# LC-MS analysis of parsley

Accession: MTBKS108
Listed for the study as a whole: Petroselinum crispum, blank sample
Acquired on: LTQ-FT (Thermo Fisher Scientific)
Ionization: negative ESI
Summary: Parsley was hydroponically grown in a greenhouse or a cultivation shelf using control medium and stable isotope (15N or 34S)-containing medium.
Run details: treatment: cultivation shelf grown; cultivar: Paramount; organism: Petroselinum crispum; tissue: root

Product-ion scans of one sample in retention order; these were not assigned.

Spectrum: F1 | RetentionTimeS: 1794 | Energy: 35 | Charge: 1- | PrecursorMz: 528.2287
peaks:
1) 482.242 <100>
2) 484.245 <92>
3) 354.308 <32>
4) 432.006 <24>
5) 510.414 <23>
6) 309.031 <19>
7) 328.105 <18>
8) 221.216 <16>
9) 434.261 <13>
10) 464.060 <12>
11) 401.346 <12>
12) 271.131 <12>
13) 367.145 <11>
14) 407.323 <10>
15) 436.164 <10>
16) 191.078 <10>
17) 483.112 <8>
18) 311.292 <8>

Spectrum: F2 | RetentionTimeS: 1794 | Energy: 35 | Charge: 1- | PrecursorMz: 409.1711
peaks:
1) 363.128 <100>
2) 240.995 <14>
3) 178.938 <7>
4) 390.923 <7>
5) 361.141 <7>

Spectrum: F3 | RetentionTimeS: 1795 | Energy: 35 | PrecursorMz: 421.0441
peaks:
1) 259.047 <100>
2) 333.120 <57>
3) 377.122 <22>
4) 341.195 <13>
5) 349.165 <7>

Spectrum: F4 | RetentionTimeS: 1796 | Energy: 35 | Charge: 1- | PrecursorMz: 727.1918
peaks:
1) 709.231 <100>
2) 710.204 <36>
3) 623.176 <9>
4) 387.064 <9>
5) 405.049 <6>
6) 321.117 <6>
7) 303.096 <4>

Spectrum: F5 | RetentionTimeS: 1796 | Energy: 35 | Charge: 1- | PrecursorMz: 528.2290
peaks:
1) 484.342 <100>
2) 482.344 <85>
3) 309.271 <82>
4) 498.109 <53>
5) 271.058 <53>
6) 480.175 <52>
7) 510.317 <48>
8) 412.997 <44>
9) 310.212 <42>
10) 434.174 <39>
11) 439.487 <39>
12) 190.051 <26>
13) 271.915 <24>
14) 220.888 <24>
15) 293.140 <23>
16) 378.273 <21>
17) 384.899 <18>
18) 280.061 <16>

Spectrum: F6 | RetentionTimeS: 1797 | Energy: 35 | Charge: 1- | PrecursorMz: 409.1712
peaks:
1) 363.209 <100>
2) 361.127 <22>
3) 241.091 <15>
4) 391.185 <14>
5) 178.939 <4>

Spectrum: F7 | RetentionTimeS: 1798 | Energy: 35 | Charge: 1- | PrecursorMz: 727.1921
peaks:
1) 709.234 <100>
2) 710.202 <45>
3) 623.231 <11>
4) 405.054 <9>
5) 387.052 <8>
6) 302.991 <7>
7) 321.114 <6>
8) 624.334 <5>

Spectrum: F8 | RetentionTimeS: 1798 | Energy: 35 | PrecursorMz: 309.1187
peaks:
1) 118.987 <100>
2) 113.005 <86>
3) 142.959 <73>
4) 271.105 <51>
5) 263.095 <45>
6) 130.986 <36>
7) 178.977 <29>
8) 100.933 <26>
9) 265.187 <24>
10) 147.082 <22>
11) 161.058 <21>
12) 181.035 <20>
13) 290.909 <16>
14) 89.118 <11>
15) 227.157 <9>
16) 161.965 <9>
17) 193.061 <8>
18) 94.926 <7>

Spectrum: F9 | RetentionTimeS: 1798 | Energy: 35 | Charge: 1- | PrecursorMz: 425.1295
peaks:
1) 381.140 <100>
2) 379.369 <10>
3) 241.030 <9>
4) 407.150 <9>
5) 377.260 <7>
6) 263.288 <6>
7) 384.713 <6>
8) 339.363 <6>

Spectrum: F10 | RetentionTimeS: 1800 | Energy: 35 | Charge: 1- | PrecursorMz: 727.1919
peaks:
1) 709.176 <100>
2) 623.223 <14>
3) 387.048 <7>
4) 405.102 <6>
5) 303.073 <5>
6) 321.032 <5>

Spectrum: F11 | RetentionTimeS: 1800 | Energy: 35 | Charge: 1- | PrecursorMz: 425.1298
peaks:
1) 381.211 <100>
2) 262.193 <12>
3) 351.271 <11>
4) 263.090 <9>
5) 407.091 <9>
6) 206.937 <7>
7) 261.141 <7>
8) 379.166 <6>
9) 291.212 <6>
10) 341.364 <6>
11) 331.012 <5>
12) 362.240 <4>

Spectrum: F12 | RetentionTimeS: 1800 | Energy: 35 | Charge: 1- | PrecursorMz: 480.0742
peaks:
1) 436.181 <100>
2) 414.147 <79>
3) 370.165 <46>
4) 462.124 <18>
5) 402.249 <14>
6) 198.091 <8>
7) 284.233 <7>
8) 197.061 <6>
9) 352.358 <5>
10) 396.216 <5>
11) 345.165 <5>
